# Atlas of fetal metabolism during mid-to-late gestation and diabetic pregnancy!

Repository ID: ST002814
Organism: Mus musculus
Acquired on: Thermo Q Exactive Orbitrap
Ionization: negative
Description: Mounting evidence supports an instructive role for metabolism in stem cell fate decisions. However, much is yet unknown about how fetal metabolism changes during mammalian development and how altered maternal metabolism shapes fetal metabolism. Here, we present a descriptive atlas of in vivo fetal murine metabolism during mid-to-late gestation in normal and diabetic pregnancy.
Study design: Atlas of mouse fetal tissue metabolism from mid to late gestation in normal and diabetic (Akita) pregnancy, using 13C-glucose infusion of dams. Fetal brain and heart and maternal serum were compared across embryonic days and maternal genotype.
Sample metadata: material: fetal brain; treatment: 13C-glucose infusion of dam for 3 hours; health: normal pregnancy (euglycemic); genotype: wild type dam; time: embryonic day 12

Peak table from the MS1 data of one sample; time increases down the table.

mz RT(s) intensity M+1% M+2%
167.052 26 2.6e4 - -
182.898 29 3.2e4 - -
94.991 33 9.2e3 - -
182.926 40 1.2e4 - -
166.031 47 2.2e4 - -
99.007 47 9.6e3 - -
182.956 50 8.2e4 - -
182.996 50 2.7e4 - -
182.943 50 1.4e4 - -
166.082 50 1.0e4 - -
182.946 53 2.8e4 - -
184.944 53 9.0e3 - -
182.980 57 2.5e4 - -
154.945 57 1.4e4 - -
166.068 57 9.9e3 - -
166.047 60 2.3e4 - -
182.934 64 5.8e4 - -
94.991 64 1.1e4 - -
182.972 70 6.6e4 - -
782.493 83 2.2e5 - -
862.554 83 2.1e5 - -
773.529 83 2.1e5 - -
98.396 83 2.0e5 - -
750.539 86 2.4e5 - -
892.566 86 1.8e5 - -
716.519 86 1.7e5 - -
335.151 86 1.2e5 - -
121.572 86 9.5e4 - -
848.591 89 2.4e5 - -
297.278 89 2.4e5 - -
77.478 89 2.3e5 - -
714.504 89 2.2e5 - -
387.182 89 2.2e5 - -
283.232 89 2.2e5 - -
283.133 89 2.1e5 - -
337.203 89 2.1e5 - -
823.575 89 1.4e5 - -
91.176 89 9.6e4 - -
774.538 92 2.3e5 - -
275.167 92 2.3e5 - -
840.535 92 2.2e5 - -
373.167 92 1.9e5 - -
183.009 92 1.8e5 - -
305.247 92 1.7e5 - -
240.057 92 1.6e5 - -
321.209 92 1.4e5 - -
255.287 94 2.2e5 - -
239.200 94 2.2e5 - -
241.180 94 2.1e5 - -
270.206 94 2.1e5 - -
742.535 94 2.1e5 - -
307.274 94 1.9e5 - -
168.988 94 1.8e5 - -
483.273 94 1.8e5 - -
303.198 94 1.7e5 - -
419.256 94 1.7e5 - -
322.237 94 1.6e5 - -
421.224 94 1.5e5 - -
278.198 94 1.5e5 - -
323.167 94 1.4e5 - -
325.309 94 1.4e5 - -
309.278 94 1.4e5 - -
88.061 94 1.3e5 - -
373.257 94 1.3e5 - -
182.935 94 1.0e5 - -
283.190 97 2.1e5 - -
227.107 97 2.1e5 - -
335.184 97 2.1e5 - -
344.279 97 2.0e5 - -
223.027 97 1.8e5 - -
463.163 97 1.5e5 - -
412.174 97 1.5e5 - -
372.273 97 1.4e5 - -
528.270 97 1.3e5 - -
341.268 97 1.3e5 - -
70.317 97 1.2e5 - -
298.274 97 1.2e5 - -
239.127 97 1.1e5 - -
678.294 97 1.1e5 - -
213.148 100 2.3e5 - -
342.227 100 2.1e5 - -
313.237 100 2.0e5 - -
524.296 100 1.9e5 - -
391.198 100 1.9e5 - -
332.234 100 1.7e5 - -
233.153 100 1.6e5 - -
198.112 100 1.4e5 - -
321.253 100 1.3e5 - -
268.263 100 1.1e5 - -
373.294 100 1.1e5 - -
337.248 100 9.8e4 - -
524.275 103 2.1e5 - -
145.049 103 2.0e5 - -
373.232 103 2.0e5 - -
339.263 103 2.0e5 - -
199.132 103 2.0e5 - -
169.085 103 1.7e5 - -
91.243 103 1.4e5 - -
348.229 103 1.3e5 - -
153.090 103 9.2e4 - -
